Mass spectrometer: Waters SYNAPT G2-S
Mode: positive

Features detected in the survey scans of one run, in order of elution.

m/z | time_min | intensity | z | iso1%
346.257 | 6.21 | 6.3e2 | - | -
233.153 | 6.27 | 2.0e3 | - | -
163.075 | 6.27 | 1.2e3 | - | -
383.166 | 6.27 | 8.6e2 | - | -
221.153 | 6.35 | 2.0e3 | - | -
239.162 | 6.35 | 1.8e3 | - | -
187.148 | 6.35 | 1.6e3 | - | -
185.115 | 6.35 | 1.3e3 | - | -
179.106 | 6.35 | 1.2e3 | - | -
303.156 | 6.35 | 1.1e3 | - | -
345.204 | 6.35 | 1.1e3 | - | -
175.075 | 6.35 | 5.4e2 | - | -
503.222 | 6.41 | 2.0e3 | - | -
133.101 | 6.41 | 1.8e3 | - | -
109.101 | 6.41 | 1.7e3 | - | -
315.178 | 6.41 | 1.4e3 | - | -
167.106 | 6.41 | 1.3e3 | - | -
273.220 | 6.41 | 1.3e3 | - | -
345.245 | 6.41 | 1.2e3 | - | -
278.147 | 6.41 | 1.2e3 | - | -
211.148 | 6.41 | 1.1e3 | - | -
414.266 | 6.41 | 8.8e2 | - | -
325.197 | 6.41 | 8.6e2 | - | -
151.112 | 6.49 | 1.9e3 | - | -
549.263 | 6.49 | 1.3e3 | - | -
177.127 | 6.49 | 1.1e3 | - | -
355.135 | 6.55 | 1.7e3 | - | -
385.182 | 6.55 | 1.7e3 | - | -
375.175 | 6.55 | 1.5e3 | - | -
247.168 | 6.55 | 1.3e3 | - | -
249.147 | 6.55 | 1.1e3 | - | -
233.078 | 6.55 | 7.8e2 | - | -
221.116 | 6.55 | 7.7e2 | - | -
315.119 | 6.55 | 7.4e2 | - | -
395.239 | 6.63 | 2.0e3 | - | -
353.157 | 6.63 | 1.6e3 | - | -
319.152 | 6.63 | 1.5e3 | - | -
277.215 | 6.63 | 1.4e3 | - | -
187.111 | 6.63 | 1.4e3 | - | -
163.111 | 6.63 | 1.4e3 | - | -
215.106 | 6.63 | 1.3e3 | - | -
307.151 | 6.63 | 1.2e3 | - | -
425.175 | 6.63 | 1.0e3 | - | -
173.096 | 6.63 | 9.5e2 | - | -
229.157 | 6.63 | 9.2e2 | - | -
333.167 | 6.63 | 8.9e2 | - | -
203.179 | 6.63 | 7.7e2 | - | -
354.226 | 6.69 | 2.0e3 | - | -
331.190 | 6.69 | 1.3e3 | - | -
305.135 | 6.69 | 1.2e3 | - | -
389.268 | 6.69 | 1.2e3 | - | -
337.161 | 6.69 | 1.1e3 | - | -
382.257 | 6.69 | 9.0e2 | - | -
531.218 | 6.69 | 8.8e2 | - | -
263.162 | 6.75 | 1.6e3 | - | -
217.158 | 6.75 | 1.2e3 | - | -
339.178 | 6.75 | 9.6e2 | - | -
333.205 | 6.75 | 9.1e2 | - | -
191.143 | 6.75 | 7.9e2 | - | -
207.174 | 6.83 | 2.0e3 | - | -
307.189 | 6.83 | 1.1e3 | - | -
319.224 | 6.83 | 6.5e2 | - | -
319.189 | 6.89 | 1.6e3 | - | -
347.183 | 6.89 | 1.4e3 | - | -
175.148 | 6.89 | 1.2e3 | - | -
275.200 | 6.89 | 1.1e3 | - | -
249.185 | 6.89 | 1.0e3 | - | -
277.178 | 6.89 | 8.9e2 | - | -
321.203 | 6.89 | 8.1e2 | - | -
335.183 | 6.89 | 7.7e2 | - | -
377.190 | 6.89 | 5.5e2 | - | -
323.182 | 6.97 | 2.0e3 | - | -
339.267 | 6.97 | 1.6e3 | - | -
651.368 | 6.97 | 1.6e3 | - | -
309.167 | 6.97 | 1.2e3 | - | -
179.143 | 6.97 | 1.1e3 | - | -
265.179 | 6.97 | 1.1e3 | - | -
303.231 | 6.97 | 1.1e3 | - | -
375.212 | 6.97 | 1.0e3 | - | -
353.193 | 6.97 | 1.0e3 | - | -
549.337 | 6.97 | 1.0e3 | - | -
166.095 | 6.97 | 9.9e2 | - | -
509.234 | 6.97 | 8.3e2 | - | -
547.320 | 6.97 | 6.9e2 | - | -
359.183 | 6.97 | 6.8e2 | - | -
261.183 | 6.97 | 5.8e2 | - | -
149.132 | 7.03 | 1.9e3 | - | -
455.223 | 7.03 | 1.7e3 | - | -
137.132 | 7.03 | 1.2e3 | - | -
291.157 | 7.11 | 1.6e3 | - | -
207.137 | 7.11 | 1.2e3 | - | -
457.179 | 7.11 | 1.1e3 | - | -
265.176 | 7.11 | 1.1e3 | - | -
174.128 | 7.11 | 4.9e2 | - | -
520.310 | 7.23 | 1.7e3 | - | -
533.309 | 7.23 | 1.3e3 | - | -
163.148 | 7.23 | 1.1e3 | - | -
325.161 | 7.23 | 7.0e2 | - | -
297.184 | 7.23 | 4.3e2 | - | -
471.255 | 7.31 | 1.8e3 | - | -
443.224 | 7.31 | 1.4e3 | - | -
187.126 | 7.31 | 6.4e2 | - | -
185.115 | 7.31 | 5.8e2 | - | -
193.158 | 7.31 | 3.3e2 | - | -
229.195 | 7.31 | 2.7e2 | - | -
189.127 | 7.37 | 1.9e3 | - | -
339.177 | 7.37 | 8.5e2 | - | -
383.204 | 7.37 | 5.2e2 | - | -
194.117 | 7.45 | 8.7e2 | - | -
343.172 | 7.45 | 5.7e2 | - | -
331.152 | 7.45 | 3.5e2 | - | -
195.087 | 7.45 | 3.3e2 | - | -
110.009 | 7.45 | 2.5e2 | - | -
142.966 | 7.45 | 2.4e2 | - | -
203.107 | 7.50 | 1.8e3 | - | -
371.202 | 7.50 | 8.1e2 | - | -
393.185 | 7.50 | 8.1e2 | - | -
465.170 | 7.50 | 3.4e2 | - | -
261.144 | 7.58 | 5.0e2 | - | -
405.182 | 7.58 | 3.5e2 | - | -
221.116 | 7.58 | 2.6e2 | - | -
281.172 | 7.58 | 2.3e2 | - | -
493.276 | 7.64 | 1.4e3 | - | -
371.162 | 7.64 | 1.3e3 | 1 | 27
237.147 | 7.64 | 1.2e3 | - | -
149.023 | 7.64 | 9.4e2 | - | -
419.205 | 7.64 | 7.2e2 | - | -
261.106 | 7.64 | 4.9e2 | - | -
387.137 | 7.64 | 4.5e2 | - | -
226.158 | 7.64 | 2.8e2 | - | -
158.095 | 7.64 | 2.4e2 | - | -
531.250 | 7.70 | 6.3e2 | - | -
464.282 | 7.70 | 5.7e2 | - | -
179.106 | 7.70 | 4.1e2 | - | -
343.188 | 7.70 | 3.2e2 | - | -
217.122 | 7.78 | 8.6e2 | - | -
277.176 | 7.78 | 4.3e2 | - | -
189.165 | 7.78 | 2.1e2 | - | -
350.253 | 7.83 | 1.8e3 | 1 | 26
293.174 | 7.83 | 3.4e2 | - | -
621.272 | 7.83 | 1.8e2 | - | -
273.168 | 7.91 | 4.1e2 | - | -
141.935 | 7.91 | 1.8e2 | - | -
291.193 | 8.05 | 3.3e2 | - | -
149.060 | 8.10 | 1.6e3 | - | -
280.098 | 8.10 | 4.8e2 | - | -
235.166 | 8.10 | 3.5e2 | - | -
345.201 | 8.10 | 3.2e2 | - | -
116.962 | 8.10 | 2.4e2 | - | -
251.125 | 8.10 | 2.3e2 | - | -
309.201 | 8.10 | 2.3e2 | - | -
108.961 | 8.10 | 2.2e2 | - | -
307.188 | 8.16 | 1.3e3 | - | -
256.300 | 8.16 | 6.4e2 | - | -
174.090 | 8.16 | 4.0e2 | - | -
112.967 | 8.16 | 4.0e2 | - | -
256.915 | 8.16 | 1.6e2 | - | -
259.166 | 8.24 | 9.2e2 | - | -
137.965 | 8.24 | 5.1e2 | - | -
351.212 | 8.24 | 4.6e2 | - | -
113.964 | 8.24 | 3.7e2 | - | -
140.962 | 8.24 | 3.1e2 | - | -
245.098 | 8.24 | 2.5e2 | - | -
117.959 | 8.30 | 1.5e3 | - | -
215.888 | 8.30 | 5.9e2 | - | -
200.863 | 8.30 | 3.3e2 | - | -
142.990 | 8.30 | 3.1e2 | - | -
333.151 | 8.30 | 1.8e2 | - | -
325.198 | 8.38 | 3.3e2 | - | -
273.089 | 8.38 | 2.8e2 | - | -
218.109 | 8.38 | 1.9e2 | - | -
271.187 | 8.43 | 1.5e3 | - | -
249.184 | 8.43 | 8.7e2 | - | -
436.343 | 8.43 | 8.0e2 | - | -
235.205 | 8.43 | 5.7e2 | - | -
116.972 | 8.43 | 4.7e2 | - | -
201.073 | 8.43 | 4.3e2 | - | -
429.238 | 8.43 | 4.1e2 | - | -
125.082 | 8.43 | 4.0e2 | - | -
132.055 | 8.43 | 4.0e2 | - | -
119.957 | 8.43 | 3.8e2 | - | -
133.974 | 8.43 | 3.6e2 | - | -
125.971 | 8.43 | 3.1e2 | - | -
144.982 | 8.43 | 3.0e2 | - | -
229.068 | 8.43 | 2.1e2 | - | -
215.890 | 8.51 | 6.4e2 | - | -
156.042 | 8.51 | 5.4e2 | - | -
284.814 | 8.51 | 3.5e2 | - | -
217.884 | 8.51 | 3.2e2 | - | -
128.958 | 8.51 | 2.8e2 | - | -
109.076 | 8.51 | 2.5e2 | - | -
100.013 | 8.51 | 2.0e2 | - | -
100.510 | 8.57 | 1.1e3 | - | -
142.984 | 8.57 | 3.0e2 | - | -
230.140 | 8.57 | 2.9e2 | - | -
263.198 | 8.63 | 1.4e3 | - | -
293.207 | 8.63 | 7.0e2 | - | -
213.110 | 8.63 | 4.2e2 | - | -
145.954 | 8.63 | 3.0e2 | - | -
104.954 | 8.63 | 2.9e2 | - | -
165.991 | 8.71 | 1.2e3 | - | -
261.130 | 8.71 | 4.2e2 | - | -
257.136 | 8.71 | 3.9e2 | - | -
243.884 | 8.76 | 1.0e3 | - | -
143.959 | 8.76 | 7.9e2 | - | -
167.986 | 8.76 | 4.8e2 | - | -
585.333 | 8.84 | 1.8e3 | - | -
664.358 | 8.90 | 2.0e3 | - | -
277.214 | 8.90 | 1.1e3 | - | -
401.150 | 8.90 | 9.2e2 | - | -
221.138 | 8.90 | 8.8e2 | - | -
102.954 | 8.90 | 7.9e2 | - | -
667.400 | 8.98 | 1.9e3 | - | -
385.177 | 8.98 | 1.6e3 | - | -
126.960 | 8.98 | 1.3e3 | - | -
605.342 | 8.98 | 1.2e3 | - | -
508.383 | 8.98 | 8.5e2 | - | -
133.086 | 9.04 | 1.3e3 | - | -
517.292 | 9.04 | 1.0e3 | - | -
177.112 | 9.04 | 1.0e3 | - | -
614.349 | 9.04 | 7.4e2 | - | -
571.335 | 9.04 | 5.5e2 | - | -
140.068 | 9.10 | 5.8e2 | - | -
550.429 | 9.18 | 1.9e3 | - | -
291.229 | 9.18 | 1.7e3 | - | -
646.388 | 9.18 | 1.4e3 | - | -
368.424 | 9.24 | 1.7e3 | - | -
492.297 | 9.24 | 1.6e3 | - | -
321.239 | 9.24 | 8.8e2 | - | -
194.118 | 9.24 | 6.2e2 | - | -
489.820 | 9.24 | 5.7e2 | - | -
679.435 | 9.24 | 5.3e2 | - | -
309.203 | 9.32 | 1.5e3 | - | -
736.519 | 9.32 | 7.7e2 | - | -
531.384 | 9.38 | 1.5e3 | - | -
575.409 | 9.38 | 1.5e3 | - | -
305.245 | 9.38 | 1.1e3 | - | -
399.212 | 9.38 | 9.8e2 | - | -
236.167 | 9.38 | 8.3e2 | - | -
765.530 | 9.38 | 8.2e2 | - | -
263.235 | 9.38 | 6.3e2 | - | -
307.223 | 9.38 | 5.9e2 | - | -
149.023 | 9.38 | 4.5e2 | - | -
258.820 | 9.38 | 3.7e2 | - | -
703.573 | 9.38 | 3.2e2 | - | -
579.349 | 9.46 | 1.3e3 | - | -
622.469 | 9.46 | 1.0e3 | - | -
467.305 | 9.46 | 9.2e2 | - | -
284.814 | 9.46 | 8.5e2 | - | -
362.762 | 9.46 | 4.1e2 | - | -
346.788 | 9.46 | 2.5e2 | - | -
463.245 | 9.52 | 1.3e3 | - | -
224.029 | 9.52 | 8.4e2 | - | -
289.126 | 9.52 | 6.6e2 | - | -
449.195 | 9.52 | 6.0e2 | - | -
181.072 | 9.52 | 6.0e2 | - | -
366.138 | 9.52 | 5.2e2 | - | -
152.022 | 9.52 | 5.0e2 | - | -
303.103 | 9.52 | 4.6e2 | - | -
664.514 | 9.52 | 3.6e2 | - | -
577.248 | 9.52 | 3.0e2 | - | -
556.770 | 9.52 | 3.0e2 | - | -
351.251 | 9.58 | 1.9e3 | - | -
501.375 | 9.58 | 1.8e3 | - | -
187.126 | 9.58 | 1.3e3 | - | -
114.066 | 9.58 | 1.2e3 | - | -
474.314 | 9.58 | 1.1e3 | - | -
144.102 | 9.58 | 7.7e2 | - | -
445.166 | 9.58 | 5.3e2 | - | -
138.054 | 9.58 | 5.2e2 | - | -
252.875 | 9.58 | 5.2e2 | - | -
239.089 | 9.58 | 4.9e2 | - | -
135.003 | 9.58 | 4.8e2 | - | -
285.203 | 9.58 | 4.6e2 | - | -
336.835 | 9.58 | 4.6e2 | - | -
557.094 | 9.58 | 4.5e2 | - | -
289.153 | 9.58 | 4.5e2 | - | -
137.071 | 9.58 | 4.4e2 | - | -
136.049 | 9.58 | 4.2e2 | - | -
304.298 | 9.58 | 3.5e2 | - | -
184.889 | 9.66 | 2.0e3 | - | -
647.465 | 9.66 | 1.4e3 | - | -
261.109 | 9.66 | 1.1e3 | - | -
360.243 | 9.66 | 1.1e3 | - | -
337.104 | 9.66 | 7.6e2 | - | -
332.330 | 9.66 | 6.4e2 | - | -
399.247 | 9.66 | 5.3e2 | - | -
503.333 | 9.66 | 5.1e2 | - | -
284.811 | 9.66 | 5.0e2 | - | -
467.292 | 9.66 | 3.7e2 | - | -
320.863 | 9.66 | 3.1e2 | - | -
353.207 | 9.71 | 1.9e3 | - | -
200.863 | 9.71 | 1.8e3 | - | -
273.094 | 9.71 | 1.8e3 | 1 | 16
199.180 | 9.71 | 1.2e3 | - | -
316.761 | 9.71 | 6.0e2 | - | -
241.177 | 9.71 | 5.6e2 | - | -
398.239 | 9.71 | 5.1e2 | - | -
384.747 | 9.71 | 4.8e2 | - | -
376.216 | 9.71 | 4.1e2 | - | -
378.734 | 9.71 | 3.8e2 | - | -
313.234 | 9.71 | 3.7e2 | - | -
207.096 | 9.71 | 3.7e2 | - | -
250.867 | 9.71 | 3.5e2 | - | -
302.077 | 9.71 | 3.1e2 | - | -
220.107 | 9.71 | 3.0e2 | - | -
201.862 | 9.71 | 2.6e2 | - | -
236.998 | 9.71 | 2.5e2 | - | -
171.149 | 9.79 | 1.9e3 | - | -
171.099 | 9.79 | 1.7e3 | - | -
706.130 | 9.79 | 1.4e3 | - | -
684.199 | 9.79 | 1.4e3 | - | -
686.199 | 9.79 | 9.1e2 | - | -
300.788 | 9.79 | 8.6e2 | - | -
213.146 | 9.79 | 7.6e2 | - | -
229.068 | 9.79 | 7.5e2 | - | -
712.232 | 9.79 | 5.6e2 | 1 | 69
318.123 | 9.79 | 4.7e2 | - | -
201.110 | 9.79 | 4.1e2 | - | -
258.278 | 9.79 | 3.7e2 | - | -
151.087 | 9.79 | 3.7e2 | - | -
165.101 | 9.79 | 3.3e2 | - | -
343.172 | 9.79 | 3.2e2 | - | -
488.780 | 9.79 | 3.2e2 | - | -
287.146 | 9.79 | 3.0e2 | - | -
332.735 | 9.79 | 2.8e2 | - | -
520.721 | 9.79 | 2.5e2 | - | -
381.261 | 9.79 | 2.2e2 | - | -
705.128 | 9.85 | 1.7e3 | - | -
685.198 | 9.85 | 1.1e3 | - | -
707.127 | 9.85 | 1.1e3 | 1 | 54
250.179 | 9.85 | 8.2e2 | - | -
110.071 | 9.85 | 7.3e2 | - | -
215.089 | 9.85 | 5.8e2 | - | -
227.125 | 9.85 | 4.2e2 | - | -
255.121 | 9.85 | 4.2e2 | - | -
180.113 | 9.85 | 4.1e2 | - | -
222.849 | 9.85 | 4.0e2 | - | -
326.884 | 9.85 | 3.9e2 | - | -
141.066 | 9.85 | 3.0e2 | - | -
268.850 | 9.93 | 8.0e2 | - | -
232.810 | 9.93 | 7.2e2 | - | -
333.151 | 9.93 | 6.2e2 | - | -
385.268 | 9.93 | 6.0e2 | - | -
368.776 | 9.93 | 5.7e2 | - | -
354.284 | 9.93 | 5.1e2 | - | -
495.326 | 9.93 | 4.4e2 | - | -
247.166 | 9.93 | 4.2e2 | - | -
533.218 | 9.93 | 3.5e2 | - | -
216.836 | 9.99 | 1.3e3 | - | -
245.099 | 9.99 | 9.2e2 | - | -
381.109 | 9.99 | 4.9e2 | - | -
231.122 | 9.99 | 4.7e2 | - | -
236.171 | 9.99 | 4.3e2 | - | -
157.083 | 9.99 | 3.7e2 | - | -
572.736 | 9.99 | 3.4e2 | - | -
149.115 | 9.99 | 2.6e2 | - | -
311.125 | 10.05 | 2.0e3 | - | -
273.167 | 10.05 | 1.9e3 | - | -
361.146 | 10.05 | 1.5e3 | - | -
327.100 | 10.05 | 1.3e3 | - | -
174.127 | 10.05 | 1.0e3 | - | -
343.130 | 10.05 | 7.7e2 | - | -
343.072 | 10.05 | 7.2e2 | - | -
207.110 | 10.05 | 6.2e2 | - | -
240.003 | 10.05 | 4.3e2 | - | -
504.752 | 10.05 | 4.1e2 | - | -
301.139 | 10.05 | 4.0e2 | - | -
181.095 | 10.05 | 3.1e2 | - | -
161.107 | 10.05 | 3.1e2 | - | -
165.048 | 10.05 | 2.5e2 | - | -
126.078 | 10.05 | 2.5e2 | - | -
725.296 | 10.05 | 2.4e2 | - | -
681.269 | 10.05 | 2.2e2 | - | -
279.093 | 10.13 | 1.9e3 | 1 | 26
301.075 | 10.13 | 1.7e3 | - | -
162.102 | 10.13 | 1.2e3 | - | -
176.118 | 10.13 | 1.0e3 | - | -
185.114 | 10.13 | 8.3e2 | - | -
233.078 | 10.13 | 7.5e2 | - | -
220.112 | 10.13 | 6.5e2 | - | -
347.129 | 10.13 | 5.6e2 | - | -
361.238 | 10.13 | 3.4e2 | - | -
229.105 | 10.13 | 2.7e2 | - | -
379.115 | 10.13 | 2.3e2 | - | -
201.073 | 10.18 | 1.0e3 | - | -
230.249 | 10.18 | 6.1e2 | - | -
133.087 | 10.18 | 3.2e2 | - | -
352.799 | 10.18 | 3.1e2 | - | -
172.095 | 10.18 | 2.4e2 | - | -
187.126 | 10.26 | 1.1e3 | - | -
257.135 | 10.26 | 1.0e3 | - | -
352.805 | 10.26 | 5.4e2 | - | -
121.040 | 10.26 | 4.2e2 | - | -
383.315 | 10.26 | 3.9e2 | - | -
174.102 | 10.26 | 3.5e2 | - | -
339.286 | 10.26 | 3.4e2 | - | -
566.884 | 10.26 | 3.2e2 | - | -
377.178 | 10.26 | 2.5e2 | - | -
498.900 | 10.26 | 2.3e2 | - | -
